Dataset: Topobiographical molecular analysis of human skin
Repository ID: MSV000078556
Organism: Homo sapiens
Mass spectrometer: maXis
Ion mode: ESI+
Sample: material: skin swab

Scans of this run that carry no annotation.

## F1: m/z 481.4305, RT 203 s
479.260;100,
383.131;65,
265.145;59,
479.202;55,
456.279;51,
103.054;49,
310.125;49,
312.145;49,
359.197;49,
122.043;47,
155.102;47,
206.054;47,
233.998;47,
249.119;47,
378.168;47,
390.127;47,
465.267;47,
141.110;45,
311.095;45,
326.163;45,
387.148;45,
167.086;43

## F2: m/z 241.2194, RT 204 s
239.089;100,
225.153;61,
220.094;49,
123.118;41,
207.137;41,
239.131;30,
201.114;30,
209.082;30,
140.146;29,
223.129;29,
185.075;26,
215.087;26,
200.082;25,
184.119;25,
163.075;23,
205.126;22,
207.017;22,
218.062;22,
223.173;22,
109.101;21,
207.173;21,
107.050;20

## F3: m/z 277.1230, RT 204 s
105.068;100,
173.046;81,
232.155;73,
253.079;73,
175.153;68,
153.092;63,
261.147;63,
268.137;63,
149.131;61,
178.062;61,
210.213;61,
248.138;61,
273.108;61,
115.052;59,
232.092;59,
259.108;59,
270.114;59,
179.106;54,
275.205;54,
120.086;51,
188.014;51,
201.067;51

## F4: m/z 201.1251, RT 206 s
111.044;100,
129.054;46,
101.060;36,
130.059;19,
112.049;18,
165.092;18,
147.067;17,
156.102;16,
183.102;13,
137.095;12,
102.063;7,
166.903;7,
148.067;7,
131.056;7,
123.085;7,
155.105;7,
166.077;7,
197.017;7,
114.970;6,
160.988;6,
180.087;6,
114.065;6

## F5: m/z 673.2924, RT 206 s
181.050;100,
343.103;46,
331.152;28,
313.092;17,
199.061;16,
182.052;16,
151.041;12,
325.094;10,
313.141;10,
332.156;9,
153.055;8,
129.102;7,
328.164;7,
137.059;7,
140.047;6,
325.123;6,
457.184;6,
221.142;6,
344.107;6,
450.260;6,
421.169;5,
147.079;5

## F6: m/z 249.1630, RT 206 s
147.055;100,
177.124;97,
218.083;93,
215.029;90,
231.036;90,
192.089;86,
207.037;86,
107.050;83,
206.037;83,
214.094;83,
191.063;79,
193.096;79,
227.061;79,
101.026;76,
202.129;76,
213.129;76,
176.059;72,
194.126;72,
229.025;72,
219.071;69,
232.077;69,
239.268;69

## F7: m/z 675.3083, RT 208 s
313.092;100,
151.039;99,
365.135;22,
169.048;19,
314.095;14,
137.060;13,
327.158;13,
337.104;12,
152.043;11,
345.170;8,
369.171;5,
295.080;5,
343.106;5,
315.099;5,
671.582;5,
181.050;4,
338.110;4,
163.076;4,
366.142;4,
125.059;4,
343.149;4,
219.100;3

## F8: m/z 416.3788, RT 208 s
98.097;100,
401.304;33,
382.297;30,
283.118;23,
400.325;23,
239.094;21,
411.117;21,
127.114;20,
161.141;20,
285.196;20,
301.088;19,
146.056;19,
149.060;19,
243.056;19,
253.190;19,
150.099;18,
153.129;18,
191.104;18,
217.163;18,
282.232;17,
311.130;17,
318.035;17

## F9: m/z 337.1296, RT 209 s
335.183;100,
195.099;36,
199.060;32,
115.076;29,
262.177;27,
301.147;26,
105.076;25,
284.166;25,
322.172;25,
322.218;25,
257.064;24,
258.069;24,
322.118;24,
91.052;23,
130.063;23,
167.160;23,
182.104;23,
195.035;23,
317.171;23,
319.007;23,
107.044;22,
135.041;22

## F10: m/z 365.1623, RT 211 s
363.178;100,
243.101;88,
163.077;85,
123.077;77,
115.059;62,
236.095;62,
242.118;54,
166.077;52,
223.079;52,
323.386;52,
319.192;50,
231.145;48,
256.991;48,
264.115;48,
277.138;48,
278.096;48,
120.090;46,
213.114;46,
218.108;46,
122.101;44,
137.096;44,
165.090;44

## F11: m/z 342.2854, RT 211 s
163.075;100,
105.035;36,
181.051;29,
165.084;11,
340.214;10,
95.086;9,
274.059;9,
144.083;8,
164.077;8,
99.079;8,
303.151;8,
153.093;8,
166.072;8,
173.081;8,
286.103;8,
123.085;7,
153.024;7,
183.139;7,
193.090;7,
203.139;7,
219.091;7,
260.060;7

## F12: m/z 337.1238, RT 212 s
335.181;100,
335.147;55,
317.116;30,
193.120;29,
275.166;23,
239.114;23,
191.071;20,
195.141;20,
287.079;20,
107.083;20,
113.096;20,
214.935;20,
149.094;19,
249.031;19,
264.076;19,
298.303;19,
311.060;19,
141.096;18,
257.099;18,
335.227;18,
317.142;17,
96.996;17
